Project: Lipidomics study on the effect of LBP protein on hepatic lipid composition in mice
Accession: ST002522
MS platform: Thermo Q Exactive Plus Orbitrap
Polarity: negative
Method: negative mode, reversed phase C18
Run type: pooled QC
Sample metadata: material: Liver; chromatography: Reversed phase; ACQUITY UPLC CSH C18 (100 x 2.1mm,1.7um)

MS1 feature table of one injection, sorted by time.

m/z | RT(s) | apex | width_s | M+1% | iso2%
965.6141 | 688 | 5.7e5 | 7 | 58 | -
821.5811 | 688 | 3.6e5 | 11 | - | -
819.6114 | 688 | 2.4e5 | 7 | - | -
1033.6025 | 688 | 2.3e5 | 5 | - | -
959.5986 | 688 | 1.5e5 | 8 | 57 | -
769.6161 | 688 | 1.5e5 | 5 | - | -
876.6149 | 688 | 1.2e5 | 12 | - | -
881.6024 | 688 | 1.2e5 | 7 | - | -
902.5091 | 688 | 1.0e5 | 51 | - | -
361.1610 | 688 | 9.0e4 | 16 | - | -
887.5997 | 688 | 8.6e4 | 5 | - | -
394.8879 | 689 | 5.3e5 | 14 | - | -
740.6013 | 689 | 1.9e5 | 5 | - | -
258.9140 | 689 | 1.6e5 | 13 | - | -
810.6121 | 689 | 1.5e5 | 6 | - | -
491.3565 | 689 | 1.2e5 | 52 | 39 | -
866.5851 | 689 | 8.4e4 | 10 | - | -
293.1738 | 691 | 9.8e5 | 16 | 19 | -
563.5014 | 691 | 6.1e5 | 7 | 39 | -
637.5018 | 691 | 5.4e5 | 6 | 34 | -
890.6237 | 691 | 4.8e5 | 7 | 54 | -
627.4736 | 691 | 3.9e5 | 6 | - | -
680.5111 | 691 | 2.8e5 | 8 | - | -
952.6215 | 691 | 2.4e5 | 8 | 49 | -
208.0632 | 691 | 2.3e5 | 11 | - | -
835.5256 | 691 | 2.1e5 | 31 | - | -
565.5165 | 691 | 2.1e5 | 10 | 45 | -
868.6417 | 691 | 1.9e5 | 7 | - | -
236.1036 | 691 | 1.9e5 | 16 | - | -
387.1120 | 691 | 1.7e5 | 62 | - | -
221.1529 | 691 | 1.4e5 | 19 | - | -
737.3873 | 691 | 1.3e5 | 6 | - | -
735.3865 | 691 | 1.0e5 | 10 | - | -
753.4699 | 691 | 9.5e4 | 10 | - | -
402.8825 | 691 | 8.6e4 | 54 | - | -
1211.7429 | 692 | 5.8e5 | 10 | 75 | 32
796.5413 | 692 | 4.4e5 | 7 | 47 | -
844.5422 | 692 | 4.3e5 | 7 | 50 | -
790.5722 | 692 | 1.5e5 | 7 | - | -
226.9641 | 692 | 1.4e5 | 56 | - | -
